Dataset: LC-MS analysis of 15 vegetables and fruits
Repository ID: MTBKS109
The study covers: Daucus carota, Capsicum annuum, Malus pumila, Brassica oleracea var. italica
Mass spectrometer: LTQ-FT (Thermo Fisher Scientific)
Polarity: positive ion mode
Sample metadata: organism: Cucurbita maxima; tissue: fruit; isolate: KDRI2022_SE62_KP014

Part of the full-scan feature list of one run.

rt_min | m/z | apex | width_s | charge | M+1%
78.18 | 337.222 | 3.0e3 | 51 | - | -
78.34 | 494.324 | 4.5e4 | 28 | 1 | 25
78.43 | 613.688 | 1.2e4 | 88 | - | -
78.43 | 339.234 | 4.9e3 | 181 | - | -
78.43 | 747.857 | 3.7e3 | 39 | - | -
78.51 | 284.331 | 1.9e4 | 22 | - | -
78.51 | 612.643 | 1.3e4 | 88 | - | -
78.51 | 364.269 | 7.1e3 | 116 | - | -
78.51 | 196.017 | 3.3e3 | 24 | - | -
78.58 | 599.409 | 3.0e4 | 20 | 1 | 49
78.58 | 506.324 | 1.5e4 | 25 | - | -
78.58 | 500.274 | 1.1e4 | 26 | - | -
78.58 | 839.157 | 5.0e3 | 57 | - | -
78.58 | 441.859 | 4.8e3 | 35 | - | -
78.65 | 476.285 | 3.7e3 | 55 | - | -
78.70 | 847.062 | 5.1e3 | 121 | - | -
78.70 | 437.271 | 4.1e3 | 33 | - | -
78.77 | 309.206 | 3.2e3 | 34 | - | -
78.77 | 411.254 | 3.1e3 | 45 | - | -
78.91 | 440.277 | 1.8e4 | 23 | - | -
79.04 | 346.258 | 4.7e3 | 141 | - | -
79.04 | 435.252 | 4.4e3 | 65 | - | -
79.09 | 382.245 | 5.3e3 | 84 | - | -
79.09 | 426.288 | 3.5e3 | 36 | - | -
79.14 | 522.320 | 9.8e3 | 22 | - | -
79.14 | 962.235 | 7.4e3 | 13 | - | -
79.14 | 452.273 | 7.3e3 | 22 | - | -
79.14 | 295.227 | 5.5e3 | 190 | - | -
79.20 | 311.221 | 1.1e4 | 40 | - | -
79.20 | 287.222 | 3.7e3 | 61 | - | -
79.25 | 293.211 | 9.7e3 | 29 | - | -
79.25 | 333.203 | 4.4e3 | 22 | - | -
79.25 | 415.228 | 3.1e3 | 27 | - | -
79.34 | 381.243 | 1.5e4 | 109 | - | -
79.41 | 383.259 | 6.6e3 | 115 | - | -
79.46 | 616.345 | 3.8e4 | 39 | 1 | 27
79.46 | 502.115 | 4.3e3 | 40 | - | -
79.51 | 315.252 | 3.0e3 | 30 | - | -
79.65 | 397.218 | 7.3e3 | 167 | - | -
79.65 | 666.604 | 3.7e3 | 38 | - | -
